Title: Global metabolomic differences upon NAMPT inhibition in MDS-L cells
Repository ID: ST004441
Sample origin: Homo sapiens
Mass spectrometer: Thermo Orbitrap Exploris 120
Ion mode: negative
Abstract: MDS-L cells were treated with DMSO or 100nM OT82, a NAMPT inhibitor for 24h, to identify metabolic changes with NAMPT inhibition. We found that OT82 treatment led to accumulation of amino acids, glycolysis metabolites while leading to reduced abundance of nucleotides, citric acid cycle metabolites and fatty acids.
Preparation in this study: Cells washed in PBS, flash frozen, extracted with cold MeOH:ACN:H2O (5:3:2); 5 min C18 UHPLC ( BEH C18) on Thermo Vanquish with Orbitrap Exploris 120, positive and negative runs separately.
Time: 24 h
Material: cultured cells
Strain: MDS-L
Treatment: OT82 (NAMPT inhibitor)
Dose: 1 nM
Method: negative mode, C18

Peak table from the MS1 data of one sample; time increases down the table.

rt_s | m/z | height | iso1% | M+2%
108 | 249.078 | 3.7e5 | 31 | -
108 | 511.350 | 2.6e5 | 29 | -
108 | 269.140 | 2.0e5 | - | -
108 | 273.134 | 2.0e5 | - | -
108 | 285.171 | 1.4e5 | - | -
108 | 283.155 | 1.3e5 | - | -
108 | 519.149 | 1.0e5 | - | -
108 | 217.108 | 7.8e4 | - | -
108 | 275.114 | 7.3e4 | - | -
108 | 242.070 | 7.0e4 | - | -
108 | 381.132 | 6.8e4 | - | -
108 | 451.329 | 6.7e4 | - | -
108 | 383.208 | 6.5e4 | - | -
108 | 237.113 | 6.1e4 | - | -
108 | 416.156 | 4.0e4 | - | -
109 | 600.390 | 4.2e5 | 31 | 35
109 | 173.118 | 3.1e5 | - | -
109 | 497.335 | 2.9e5 | 26 | -
109 | 301.166 | 2.6e5 | - | -
109 | 345.155 | 2.6e5 | 19 | -
109 | 245.139 | 2.2e5 | - | -
109 | 289.166 | 1.4e5 | - | -
109 | 299.186 | 1.3e5 | - | -
109 | 627.409 | 1.3e5 | 33 | -
109 | 570.268 | 1.0e5 | - | -
109 | 682.349 | 1.0e5 | - | -
109 | 312.973 | 1.0e5 | - | -
109 | 610.419 | 9.5e4 | - | -
109 | 624.434 | 9.1e4 | - | -
109 | 262.976 | 6.9e4 | - | -
109 | 373.223 | 5.7e4 | - | -
109 | 455.229 | 4.9e4 | - | -
109 | 140.986 | 4.1e4 | - | -
109 | 469.244 | 4.0e4 | - | -
109 | 391.161 | 3.4e4 | - | -
109 | 268.983 | 2.1e5 | - | -
109 | 303.145 | 1.6e5 | - | -
109 | 301.121 | 1.0e5 | - | -
109 | 323.090 | 1.0e5 | - | -
109 | 207.051 | 8.4e4 | - | -
109 | 87.045 | 8.0e4 | - | -
109 | 273.629 | 7.6e4 | - | -
109 | 301.202 | 7.4e4 | - | -
109 | 411.202 | 6.0e4 | - | -
109 | 427.234 | 5.6e4 | - | -
109 | 235.101 | 4.5e4 | - | -
109 | 281.143 | 4.4e4 | - | -
109 | 346.151 | 3.8e4 | - | -
109 | 287.114 | 2.2e5 | 15 | -
109 | 498.290 | 1.4e5 | 36 | -
109 | 122.025 | 9.3e4 | - | -
109 | 713.474 | 8.2e4 | - | -
109 | 162.046 | 7.6e4 | - | -
109 | 339.181 | 7.4e4 | - | -
109 | 385.223 | 5.6e4 | - | -
109 | 207.103 | 5.4e4 | - | -
109 | 217.048 | 5.3e4 | - | -
109 | 453.212 | 5.2e4 | - | -
109 | 402.177 | 4.2e4 | - | -
110 | 279.127 | 1.6e5 | - | -
110 | 448.307 | 1.6e5 | - | -
110 | 343.176 | 1.6e5 | - | -
110 | 262.096 | 9.8e4 | - | -
110 | 199.098 | 8.4e4 | - | -
110 | 325.166 | 8.4e4 | - | -
110 | 180.056 | 7.0e4 | - | -
110 | 367.134 | 7.0e4 | - | -
110 | 116.072 | 6.6e4 | - | -
110 | 167.071 | 6.0e4 | - | -
110 | 245.176 | 5.7e4 | - | -
110 | 353.197 | 5.0e4 | - | -
110 | 219.088 | 4.3e4 | - | -
110 | 142.051 | 4.2e4 | - | -
110 | 247.137 | 4.0e4 | - | -
110 | 471.260 | 3.4e4 | - | -
110 | 285.134 | 4.3e5 | 16 | -
110 | 365.137 | 2.3e5 | - | -
110 | 375.166 | 2.0e5 | 19 | -
110 | 363.060 | 1.5e5 | - | -
110 | 249.153 | 1.4e5 | - | -
110 | 115.040 | 1.3e5 | - | -
110 | 93.001 | 1.3e5 | - | -
110 | 131.035 | 8.2e4 | - | -
110 | 99.008 | 8.1e4 | - | -
110 | 211.061 | 7.2e4 | - | -
110 | 344.979 | 6.0e4 | - | -
110 | 143.035 | 5.5e4 | - | -
110 | 195.066 | 5.5e4 | - | -
110 | 259.191 | 5.3e4 | - | -
110 | 337.106 | 4.9e4 | - | -
110 | 397.223 | 4.3e4 | - | -
110 | 173.082 | 4.3e4 | - | -
110 | 115.076 | 3.3e5 | - | -
110 | 185.082 | 2.7e5 | - | -
110 | 89.024 | 2.1e5 | - | -
110 | 157.069 | 1.7e5 | - | -
110 | 259.119 | 1.5e5 | - | -
110 | 307.095 | 1.5e5 | - | -
110 | 273.098 | 1.4e5 | - | -
110 | 389.218 | 1.2e5 | - | -
